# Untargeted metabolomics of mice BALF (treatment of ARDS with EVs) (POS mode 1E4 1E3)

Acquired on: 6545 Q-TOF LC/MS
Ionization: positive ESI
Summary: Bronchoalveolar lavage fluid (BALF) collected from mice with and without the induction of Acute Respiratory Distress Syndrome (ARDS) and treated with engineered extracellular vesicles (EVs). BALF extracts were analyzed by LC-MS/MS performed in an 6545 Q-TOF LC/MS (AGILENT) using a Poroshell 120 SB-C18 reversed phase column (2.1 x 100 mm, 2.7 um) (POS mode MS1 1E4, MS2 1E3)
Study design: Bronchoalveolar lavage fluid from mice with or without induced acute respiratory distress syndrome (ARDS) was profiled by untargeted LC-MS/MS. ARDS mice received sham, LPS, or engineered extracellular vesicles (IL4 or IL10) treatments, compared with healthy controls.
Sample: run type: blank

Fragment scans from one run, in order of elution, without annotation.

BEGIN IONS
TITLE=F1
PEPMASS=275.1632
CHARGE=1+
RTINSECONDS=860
257.022 65
244.053 29
241.143 92
228.904 46
224.895 40
215.139 34
206.930 49
192.934 71
183.033 100
181.961 66
179.037 43
88.076 71
84.960 55
57.068 74
END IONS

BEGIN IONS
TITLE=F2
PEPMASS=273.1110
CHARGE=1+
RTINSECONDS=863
273.108 59
254.938 18
240.928 39
214.920 39
209.090 19
195.033 35
164.876 100
143.109 27
114.968 39
113.057 26
107.084 20
101.078 65
95.085 50
64.978 29
END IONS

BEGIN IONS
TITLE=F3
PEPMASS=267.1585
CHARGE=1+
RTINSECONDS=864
218.952 47
218.015 57
216.952 62
216.901 63
207.144 53
193.001 48
192.940 35
187.131 29
179.180 71
98.983 92
95.088 67
83.083 100
71.085 96
67.052 40
END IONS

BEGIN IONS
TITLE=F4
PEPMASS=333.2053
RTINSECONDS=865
333.204 100
318.091 3
316.218 2
316.124 2
302.129 2
302.092 2
301.134 40
301.071 1
300.948 2
297.233 2
269.126 2
255.128 1
183.003 4
172.108 1
END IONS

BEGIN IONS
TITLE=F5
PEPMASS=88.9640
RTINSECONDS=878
88.966 100
86.952 9
84.959 17
60.984 9
58.999 3
58.971 42
57.070 27
END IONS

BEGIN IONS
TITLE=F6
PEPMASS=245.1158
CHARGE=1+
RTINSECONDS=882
227.041 27
212.992 11
195.012 35
188.208 7
188.028 5
184.965 10
183.069 3
183.016 100
180.955 9
99.111 9
85.063 36
69.082 2
69.033 80
END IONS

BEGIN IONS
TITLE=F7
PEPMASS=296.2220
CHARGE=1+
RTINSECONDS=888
296.222 100
288.929 7
262.915 3
254.083 5
245.969 4
223.120 4
217.965 4
204.891 8
198.917 7
160.122 11
123.114 6
108.084 7
86.029 13
81.067 7
END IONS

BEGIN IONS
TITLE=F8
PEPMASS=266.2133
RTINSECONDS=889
266.213 100
257.892 7
250.073 4
234.117 1
234.057 13
210.116 2
154.049 4
END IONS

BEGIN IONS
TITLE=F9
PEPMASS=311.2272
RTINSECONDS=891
311.232 100
293.208 5
293.094 2
279.210 3
279.110 2
279.051 3
278.978 6
278.952 2
275.269 3
255.059 3
251.164 5
245.015 7
219.102 3
90.977 3
END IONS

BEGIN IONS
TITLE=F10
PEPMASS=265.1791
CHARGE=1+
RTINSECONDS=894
265.177 100
233.157 3
233.135 4
219.003 5
218.889 3
216.899 6
202.084 9
201.079 34
164.945 13
160.986 11
158.997 20
158.893 10
143.016 16
84.960 38
END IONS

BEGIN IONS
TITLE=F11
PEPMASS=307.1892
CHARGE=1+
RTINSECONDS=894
307.187 100
275.049 11
261.093 12
233.154 7
224.972 8
219.013 12
197.145 11
197.084 27
193.160 23
181.091 8
160.991 9
133.102 11
121.101 8
109.067 8
END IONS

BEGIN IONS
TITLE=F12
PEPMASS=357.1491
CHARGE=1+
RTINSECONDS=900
357.148 100
326.002 7
325.208 5
325.041 6
307.160 7
265.135 5
251.127 5
196.126 5
147.087 7
141.127 6
90.976 13
84.960 5
71.083 5
59.048 4
END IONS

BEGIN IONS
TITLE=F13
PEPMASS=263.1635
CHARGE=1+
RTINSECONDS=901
263.164 46
245.148 40
231.020 32
213.918 52
198.941 85
157.102 62
156.890 42
154.952 44
149.060 33
140.986 24
96.996 60
84.959 100
82.960 71
58.063 89
END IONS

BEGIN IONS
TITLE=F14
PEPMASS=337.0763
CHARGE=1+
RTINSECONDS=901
337.076 100
319.265 17
273.037 8
271.913 11
259.066 7
255.176 12
254.941 7
231.172 10
196.939 7
186.123 12
171.117 17
171.099 11
134.103 6
109.104 19
END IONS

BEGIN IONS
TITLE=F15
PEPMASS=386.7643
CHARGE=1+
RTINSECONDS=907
354.229 3
296.200 11
295.196 100
294.183 10
293.176 4
259.138 3
191.144 42
176.961 3
166.065 3
163.014 5
149.036 5
135.083 20
124.998 4
86.097 21
END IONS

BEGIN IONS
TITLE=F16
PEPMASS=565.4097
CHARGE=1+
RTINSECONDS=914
565.410 100
542.282 11
534.204 9
520.262 7
502.329 8
502.134 5
484.913 14
464.263 10
348.881 4
329.903 4
327.339 6
325.161 5
281.134 4
127.110 5
END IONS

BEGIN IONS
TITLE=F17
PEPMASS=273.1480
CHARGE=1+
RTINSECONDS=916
273.145 25
255.220 52
242.125 55
241.079 32
240.965 45
219.060 74
217.124 41
206.014 48
201.049 11
153.126 54
149.136 27
117.927 41
111.115 35
105.016 100
END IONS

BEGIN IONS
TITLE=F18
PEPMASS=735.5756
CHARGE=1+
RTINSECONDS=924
735.574 15
259.173 2
185.078 15
184.124 2
184.074 100
86.099 4
END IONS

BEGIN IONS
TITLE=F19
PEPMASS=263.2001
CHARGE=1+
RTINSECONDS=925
214.215 39
200.932 100
198.939 73
186.919 97
181.915 13
181.053 37
174.880 40
163.107 61
132.900 94
127.835 25
119.084 18
97.049 42
84.959 73
81.112 29
END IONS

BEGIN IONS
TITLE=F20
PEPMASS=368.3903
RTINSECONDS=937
368.391 100
365.701 1
359.166 1
337.119 2
320.029 3
319.036 6
305.065 1
303.942 1
200.073 2
151.092 1
END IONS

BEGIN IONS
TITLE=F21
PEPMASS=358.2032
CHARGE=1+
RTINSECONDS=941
294.230 23
218.057 24
184.073 53
149.083 10
149.019 100
91.052 71
88.976 69
65.061 8
65.041 96
END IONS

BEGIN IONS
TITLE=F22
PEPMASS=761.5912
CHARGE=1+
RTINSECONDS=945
761.592 10
186.078 2
185.077 12
184.074 100
86.093 3
END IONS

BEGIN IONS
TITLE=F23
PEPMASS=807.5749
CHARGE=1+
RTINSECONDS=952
807.574 13
624.499 3
514.288 2
462.245 3
185.078 25
184.073 100
86.098 5
64.979 3
END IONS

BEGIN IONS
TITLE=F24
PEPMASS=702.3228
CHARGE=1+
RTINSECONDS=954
702.322 100
541.409 8
479.250 8
478.326 9
357.149 8
341.021 12
335.125 16
281.047 7
184.070 17
177.109 19
133.084 26
120.082 8
99.109 9
81.069 22
END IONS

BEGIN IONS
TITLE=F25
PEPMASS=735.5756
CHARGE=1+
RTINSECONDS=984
735.572 10
185.078 13
184.138 2
184.074 100
86.095 3
END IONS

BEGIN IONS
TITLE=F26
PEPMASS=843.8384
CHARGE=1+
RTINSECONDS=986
798.534 3
783.571 4
759.558 4
754.541 4
478.333 8
448.436 11
447.432 100
420.396 5
419.399 92
397.414 7
133.084 5
96.087 5
89.057 7
86.097 4
END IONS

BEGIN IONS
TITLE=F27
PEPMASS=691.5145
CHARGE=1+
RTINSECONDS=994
691.514 100
586.819 2
551.499 3
525.418 3
519.363 2
478.337 3
459.252 2
438.943 5
425.456 2
423.130 2
184.075 25
143.082 3
89.057 3
72.080 4
END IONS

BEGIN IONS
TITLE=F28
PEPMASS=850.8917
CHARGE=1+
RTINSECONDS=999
783.571 9
782.565 25
723.501 6
599.499 6
454.482 6
453.480 7
427.457 6
426.452 94
425.448 100
398.423 5
397.412 15
341.018 5
146.984 4
86.095 8
END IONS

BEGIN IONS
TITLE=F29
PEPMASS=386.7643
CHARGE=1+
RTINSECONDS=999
362.263 4
322.209 3
296.196 8
295.194 100
294.183 9
293.179 13
162.950 5
111.118 4
87.100 4
86.096 14
85.102 3
81.071 3
58.995 3
57.069 4
END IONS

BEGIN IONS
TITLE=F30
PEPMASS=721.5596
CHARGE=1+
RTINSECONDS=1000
721.565 10
685.436 2
475.467 2
360.143 3
337.202 4
297.239 3
186.080 9
185.076 11
184.073 100
124.998 2
60.081 5
57.032 3
END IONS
